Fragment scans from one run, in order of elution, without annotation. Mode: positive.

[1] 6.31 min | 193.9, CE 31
strong (>30%): 161.9
medium (5-30%): 147.0 148.2 149.0 152.1 161.2 165.0 175.0 176.1
weak (<5%): 121.1 135.1 150.1 151.1 163.0 164.2 166.1 177.1 179.1 180.1

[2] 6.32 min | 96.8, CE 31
strong (>30%): 69.2 79.1
medium (5-30%): 55.2 56.2 67.9 97.1

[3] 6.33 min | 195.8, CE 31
strong (>30%): 164.0

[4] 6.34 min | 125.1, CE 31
strong (>30%): 107.1
medium (5-30%): 93.1 125.0

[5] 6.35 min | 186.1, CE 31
strong (>30%): 110.1 153.9 167.0 168.1 169.0
medium (5-30%): 111.2 123.2 125.2 126.1 138.1 139.1 140.1 141.2 143.1 144.2 149.2 151.1 153.1 155.0 156.4 157.2 158.2 159.1 170.0
weak (<5%): 114.2 145.2 150.1 172.0

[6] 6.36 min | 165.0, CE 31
strong (>30%): 132.0 133.0 134.0
medium (5-30%): 118.0 149.9
weak (<5%): 119.0 135.0

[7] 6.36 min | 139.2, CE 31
strong (>30%): 107.1 121.0
medium (5-30%): 125.0 139.0
weak (<5%): 83.1 95.1

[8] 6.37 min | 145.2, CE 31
strong (>30%): 85.1 127.0
medium (5-30%): 86.1 99.1
weak (<5%): 103.2 128.1

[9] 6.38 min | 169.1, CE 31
strong (>30%): 137.0 141.1 151.1
medium (5-30%): 107.2 109.2 123.1 125.1 126.1 140.3 150.2 152.1
weak (<5%): 122.2 124.0 127.1 133.2 136.1 138.0 139.1

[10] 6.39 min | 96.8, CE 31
strong (>30%): 69.2 79.2
medium (5-30%): 55.2 68.3 96.9

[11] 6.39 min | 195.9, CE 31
strong (>30%): 164.0

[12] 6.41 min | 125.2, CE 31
strong (>30%): 107.1
medium (5-30%): 93.1 125.1

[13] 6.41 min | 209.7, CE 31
strong (>30%): 177.9
medium (5-30%): 139.1 163.0 164.0 167.1 176.9 180.0 182.1 191.1 192.1
weak (<5%): 153.1 165.1 166.1 168.1 179.2 181.1 193.1 195.2

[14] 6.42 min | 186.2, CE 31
strong (>30%): 110.1 154.0 167.1 168.1 169.0 170.0
medium (5-30%): 104.1 111.2 120.0 123.2 125.1 126.2 139.2 140.2 141.0 143.1 149.0 151.1 153.2 155.0 157.1 158.2 159.1
weak (<5%): 77.2 138.4 144.1 145.2 156.2

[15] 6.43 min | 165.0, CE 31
strong (>30%): 132.0 133.0 134.0
medium (5-30%): 118.0 149.9
weak (<5%): 119.1 123.2 134.9 151.0

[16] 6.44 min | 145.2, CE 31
strong (>30%): 85.1 127.1
medium (5-30%): 99.1
weak (<5%): 86.1 103.2

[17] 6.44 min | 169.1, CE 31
strong (>30%): 137.0 141.1 151.1
medium (5-30%): 107.2 109.2 123.1 140.3 150.2 152.1
weak (<5%): 95.2 124.1 125.2 126.1 136.0 149.0

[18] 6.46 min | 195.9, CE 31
strong (>30%): 164.1

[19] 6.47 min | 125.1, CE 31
strong (>30%): 107.0
medium (5-30%): 93.1 125.1

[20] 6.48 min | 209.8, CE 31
strong (>30%): 177.9
medium (5-30%): 139.1 163.0 164.0 167.1 191.1
weak (<5%): 180.0 182.0 192.1

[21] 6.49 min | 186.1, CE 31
strong (>30%): 110.1 153.9 167.1 168.1 169.1 170.0
medium (5-30%): 95.1 104.1 111.2 120.0 123.2 126.1 138.1 139.1 140.0 141.1 143.1 144.0 149.1 151.1 153.0 155.0 157.2 158.1
weak (<5%): 77.1 125.1 127.1 159.1

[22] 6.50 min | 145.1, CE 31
strong (>30%): 85.1 127.1
medium (5-30%): 99.1
weak (<5%): 86.1 103.2

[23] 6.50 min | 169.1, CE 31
strong (>30%): 141.1 151.1
medium (5-30%): 107.2 123.1 137.1 140.3 150.2 152.0
weak (<5%): 109.2 124.1 125.0 126.2 149.0

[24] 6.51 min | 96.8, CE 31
strong (>30%): 79.1
medium (5-30%): 55.0 69.2
weak (<5%): 68.3

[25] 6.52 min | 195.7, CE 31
strong (>30%): 163.9

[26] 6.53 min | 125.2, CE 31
strong (>30%): 107.0
medium (5-30%): 93.0 125.0

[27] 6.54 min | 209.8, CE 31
strong (>30%): 177.9
medium (5-30%): 139.1 163.0 164.0 167.1 191.0 192.0
weak (<5%): 181.2 182.1

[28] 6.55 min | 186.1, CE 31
strong (>30%): 110.0 167.0 168.1 169.0 170.1
medium (5-30%): 77.1 95.1 104.2 111.1 120.1 123.2 126.1 138.2 139.1 140.1 141.1 143.0 149.2 151.0 153.2 154.1 155.1 157.1 158.1
weak (<5%): 97.2 107.1 125.1 144.1

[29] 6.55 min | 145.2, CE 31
strong (>30%): 85.1 127.1
medium (5-30%): 99.1
weak (<5%): 86.1 103.2

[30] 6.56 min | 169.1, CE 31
strong (>30%): 141.1 151.1
medium (5-30%): 107.1 109.1 123.1 137.0 140.2 150.2 152.1
weak (<5%): 122.1 125.1 133.1 136.1 149.0

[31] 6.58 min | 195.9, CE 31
strong (>30%): 164.1

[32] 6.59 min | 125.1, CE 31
strong (>30%): 107.0
medium (5-30%): 93.1 125.0

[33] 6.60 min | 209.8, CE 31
strong (>30%): 177.9
medium (5-30%): 139.2 163.1 164.0 167.1 191.1
weak (<5%): 179.2 180.0 182.1 192.0

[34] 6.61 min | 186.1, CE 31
strong (>30%): 110.1 167.1 168.2 169.1 170.0
medium (5-30%): 77.2 95.1 104.2 111.1 120.0 123.2 126.2 138.2 139.2 140.1 141.0 142.2 143.0 149.2 151.2 153.2 154.0 155.2 156.5 157.1 158.1
weak (<5%): 97.2 125.2

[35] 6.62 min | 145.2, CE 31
strong (>30%): 85.1 127.2
medium (5-30%): 99.1 126.6
weak (<5%): 84.3 86.1 98.4 103.2

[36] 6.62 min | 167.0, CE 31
strong (>30%): 120.1 121.2 135.0 149.1
medium (5-30%): 107.1 123.2 125.2 134.1 136.0 138.1 139.1 148.0 150.1
weak (<5%): 81.1 95.3 97.2 105.1 111.2 122.1 124.1 130.1 131.2 132.1 133.3 137.0 140.2 152.9

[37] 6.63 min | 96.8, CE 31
strong (>30%): 79.0
medium (5-30%): 69.2
weak (<5%): 55.1 97.1

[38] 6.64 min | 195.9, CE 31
strong (>30%): 164.0

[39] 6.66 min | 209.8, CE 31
strong (>30%): 177.9
medium (5-30%): 139.1 163.0 164.1 167.2
weak (<5%): 166.3 180.0 182.1 191.1 192.1

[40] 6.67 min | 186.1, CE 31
strong (>30%): 110.2 167.1 168.2 169.0 170.1
medium (5-30%): 95.1 104.0 111.2 120.1 123.2 126.1 138.1 139.1 140.1 141.1 143.0 149.1 151.1 153.1 154.0 157.1 158.2 159.1
weak (<5%): 77.1 127.2 142.2 150.1 155.0

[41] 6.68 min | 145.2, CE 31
strong (>30%): 85.1 127.0
medium (5-30%): 99.1
weak (<5%): 86.1 98.1 103.1

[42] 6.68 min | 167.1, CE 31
strong (>30%): 120.1 121.2 135.0 149.0
medium (5-30%): 105.1 107.2 109.2 123.1 124.2 125.1 134.2 138.1 139.2 148.1 150.1 153.0
weak (<5%): 95.2 111.1 122.3 126.0 131.1 132.0 136.1 137.2 140.1

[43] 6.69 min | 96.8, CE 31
strong (>30%): 79.1
weak (<5%): 55.1 69.2 97.1

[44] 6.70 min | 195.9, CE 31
strong (>30%): 164.1

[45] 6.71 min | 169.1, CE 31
strong (>30%): 141.1 151.1
medium (5-30%): 107.1 109.2 123.1 137.1 150.2 152.1
weak (<5%): 122.2 126.2 133.2 140.1 149.0

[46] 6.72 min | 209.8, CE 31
strong (>30%): 177.9
medium (5-30%): 139.1 163.0 164.0 167.1 191.1
weak (<5%): 180.0 182.1 192.1

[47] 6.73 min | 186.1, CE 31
strong (>30%): 110.1 167.0 168.3 169.1 170.1
medium (5-30%): 77.2 95.1 104.1 111.2 120.0 123.1 125.1 126.2 138.1 139.1 140.1 141.0 143.0 144.0 149.1 150.5 151.3 153.1 154.0 157.1 158.1
weak (<5%): 97.1 142.3

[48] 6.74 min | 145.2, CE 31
strong (>30%): 85.1 127.1
medium (5-30%): 99.1
weak (<5%): 86.1 98.3 103.2

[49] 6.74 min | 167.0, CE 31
strong (>30%): 120.1 121.1 135.0 139.1 149.1
medium (5-30%): 105.2 107.1 109.2 122.1 123.1 124.1 125.1 130.1 134.1 136.0 138.1 148.2 150.1
weak (<5%): 81.2 93.1 108.2 111.2 131.2 132.0 133.1 137.1 140.2 153.0

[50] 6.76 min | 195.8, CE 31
strong (>30%): 163.9
weak (<5%): 177.0 178.0

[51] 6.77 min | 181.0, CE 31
strong (>30%): 133.2 134.2 149.0 163.1
medium (5-30%): 135.1 152.1 162.2
weak (<5%): 132.2 153.2 160.9 164.0

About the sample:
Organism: Rattus norvegicus
Acquired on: Thermo Q Exactive Orbitrap
Sample: material: brain tissue; method: positive mode, reversed phase C18-PFP; chromatography: Reversed phase; ACE Excel 2 C18-PFP (100 x 2.1mm, 2um)
Project: Cocaine administration and withdrawal
